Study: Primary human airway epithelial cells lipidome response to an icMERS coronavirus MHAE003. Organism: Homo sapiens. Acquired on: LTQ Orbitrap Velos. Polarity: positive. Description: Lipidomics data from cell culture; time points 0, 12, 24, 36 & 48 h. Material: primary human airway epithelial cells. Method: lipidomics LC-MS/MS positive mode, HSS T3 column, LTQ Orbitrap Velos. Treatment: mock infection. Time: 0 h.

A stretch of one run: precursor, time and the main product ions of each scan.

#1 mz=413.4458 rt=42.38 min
mass_to_charge: [327.390, 341.365, 351.361, 354.414, 357.379, 358.385, 369.426, 378.459, 396.355, 397.384]
relInt: [121, 135, 101, 227, 426, 219, 202, 291, 1000, 849]

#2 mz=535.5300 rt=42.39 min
mass_to_charge: [281.071, 423.367, 475.449, 479.303, 489.451, 490.483, 499.580, 503.197, 517.517, 519.084]
relInt: [227, 34, 39, 336, 131, 293, 40, 394, 322, 1000]

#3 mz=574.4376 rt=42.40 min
mass_to_charge: [292.254, 462.493, 487.367, 488.404, 517.564, 518.783, 519.576, 556.597, 557.600, 558.606]
relInt: [187, 219, 299, 420, 194, 138, 199, 220, 1000, 158]

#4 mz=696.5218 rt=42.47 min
mass_to_charge: [210.089, 333.296, 364.267, 382.453, 636.581, 637.562, 658.727, 677.802, 678.587, 679.557]
relInt: [1000, 56, 302, 51, 54, 45, 37, 28, 99, 52]

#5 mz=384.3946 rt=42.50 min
mass_to_charge: [155.154, 163.091, 170.220, 175.155, 254.155, 270.174, 328.273, 337.345, 367.415, 368.312]
relInt: [36, 59, 56, 47, 93, 40, 57, 350, 1000, 66]

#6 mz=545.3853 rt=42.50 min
mass_to_charge: [207.226, 306.238, 485.444, 487.708, 488.808, 489.523, 500.312, 509.189, 526.644, 527.519]
relInt: [126, 155, 141, 205, 666, 1000, 262, 134, 198, 877]

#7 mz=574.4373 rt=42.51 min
mass_to_charge: [311.350, 319.340, 337.392, 338.323, 339.419, 461.458, 487.364, 490.504, 555.579, 556.565]
relInt: [203, 146, 370, 121, 231, 211, 1000, 132, 152, 327]

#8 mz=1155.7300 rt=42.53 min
mass_to_charge: [777.587, 790.632, 807.745, 821.568, 850.804, 1015.775, 1043.118, 1054.481, 1117.633, 1137.827]
relInt: [227, 462, 451, 428, 236, 204, 281, 267, 253, 1000]

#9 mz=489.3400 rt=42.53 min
mass_to_charge: [109.101, 123.117, 321.151, 375.208, 376.212, 377.214, 432.274, 433.277, 489.341]
relInt: [31, 26, 24, 92, 521, 825, 280, 1000, 304]

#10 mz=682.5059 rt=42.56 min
mass_to_charge: [195.014, 196.118, 196.817, 264.234, 265.029, 502.558, 504.586, 520.580, 663.680, 664.558]
relInt: [69, 788, 25, 770, 28, 1000, 153, 284, 22, 67]

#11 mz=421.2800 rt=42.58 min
mass_to_charge: [136.019, 137.048, 277.252, 308.146, 309.179, 321.172, 350.202, 351.202, 403.389, 404.348]
relInt: [222, 101, 90, 383, 1000, 212, 945, 150, 835, 93]

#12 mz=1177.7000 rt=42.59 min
mass_to_charge: [723.559, 724.561, 884.608, 885.611, 886.613, 1133.720, 1159.703, 1177.709]
relInt: [21, 28, 143, 429, 1000, 83, 27, 71]

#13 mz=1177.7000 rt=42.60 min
mass_to_charge: [884.751, 885.783, 886.743, 887.566, 1133.920, 1159.865]
relInt: [156, 445, 1000, 32, 28, 62]

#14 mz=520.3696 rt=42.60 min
mass_to_charge: [95.086, 109.101, 252.268, 256.263, 264.268, 282.279, 406.329, 407.332]
relInt: [28, 23, 131, 23, 1000, 165, 37, 83]

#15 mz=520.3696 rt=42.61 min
mass_to_charge: [264.274, 265.131, 282.264, 406.449, 407.362, 408.382, 490.569, 501.701, 502.563, 503.411]
relInt: [911, 46, 110, 57, 142, 41, 137, 79, 1000, 169]

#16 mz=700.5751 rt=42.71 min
mass_to_charge: [184.028, 520.593, 538.677, 559.561, 602.590, 637.621, 641.570, 642.649, 682.639, 683.631]
relInt: [479, 211, 65, 115, 48, 46, 57, 56, 1000, 68]

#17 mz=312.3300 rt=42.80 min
mass_to_charge: [183.128, 214.069, 222.218, 238.290, 239.292, 256.272, 267.284, 284.354, 294.292, 295.336]
relInt: [75, 71, 72, 87, 134, 81, 81, 523, 1000, 178]

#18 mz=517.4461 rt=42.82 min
mass_to_charge: [363.364, 405.343, 406.077, 445.511, 461.351, 499.514, 502.498]
relInt: [164, 1000, 21, 49, 32, 64, 125]

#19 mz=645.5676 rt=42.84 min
mass_to_charge: [95.086, 123.080, 123.117, 140.143, 292.203, 362.122, 363.171, 558.463, 627.541, 628.382]
relInt: [35, 32, 36, 26, 101, 31, 40, 1000, 46, 51]

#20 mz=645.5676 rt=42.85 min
mass_to_charge: [475.416, 532.774, 533.589, 558.513, 559.365, 587.564, 589.180, 600.524, 627.558, 628.554]
relInt: [47, 37, 59, 1000, 38, 142, 98, 34, 279, 138]

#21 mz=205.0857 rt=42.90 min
mass_to_charge: [94.986, 123.957, 135.069, 147.166, 148.191, 149.090, 163.203, 163.993, 187.047, 188.242]
relInt: [143, 118, 220, 94, 241, 1000, 778, 124, 293, 228]

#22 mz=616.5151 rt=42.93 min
mass_to_charge: [141.063, 476.392, 503.574, 558.586, 559.559, 560.430, 571.445, 597.525, 598.568, 599.504]
relInt: [169, 631, 237, 1000, 275, 182, 202, 290, 811, 321]

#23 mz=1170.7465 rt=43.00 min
mass_to_charge: [478.434, 575.285, 850.615, 879.752, 937.734, 1009.785, 1044.911, 1051.942, 1058.972, 1153.503]
relInt: [824, 480, 730, 1000, 584, 751, 562, 575, 751, 602]

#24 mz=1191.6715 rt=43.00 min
mass_to_charge: [170.996, 261.028, 279.039, 321.049, 380.247, 392.246, 542.299, 900.580, 1147.690, 1191.672]
relInt: [59, 1000, 301, 140, 144, 34, 590, 503, 40, 74]

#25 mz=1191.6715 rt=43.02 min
mass_to_charge: [261.058, 542.317, 662.420, 762.622, 780.626, 882.702, 900.726, 901.613, 1173.827]
relInt: [23, 260, 33, 25, 100, 55, 1000, 21, 140]

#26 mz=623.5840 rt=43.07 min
mass_to_charge: [286.295, 511.265, 547.582, 560.684, 563.576, 565.586, 567.441, 578.728, 605.562, 606.703]
relInt: [1000, 66, 440, 90, 151, 116, 540, 221, 399, 257]

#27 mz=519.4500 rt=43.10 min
mass_to_charge: [363.350, 364.335, 365.322, 405.384, 406.372, 407.348, 446.458, 447.434, 503.507, 504.485]
relInt: [114, 295, 154, 211, 1000, 762, 80, 70, 267, 187]

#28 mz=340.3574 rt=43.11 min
mass_to_charge: [100.112, 140.140, 227.155, 250.301, 256.315, 283.264, 284.316, 312.316, 322.390, 323.275]
relInt: [55, 48, 47, 57, 102, 66, 117, 259, 1000, 259]

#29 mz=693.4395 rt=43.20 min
mass_to_charge: [184.073, 185.077, 186.077, 401.188, 457.250, 579.324, 635.384, 637.361, 665.432, 693.438]
relInt: [1000, 119, 46, 47, 80, 46, 40, 30, 331, 66]

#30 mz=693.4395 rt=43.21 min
mass_to_charge: [184.020, 185.093, 619.487, 635.505, 636.537, 637.544, 665.534, 674.783, 675.602, 676.632]
relInt: [472, 68, 122, 1000, 51, 289, 638, 143, 618, 103]
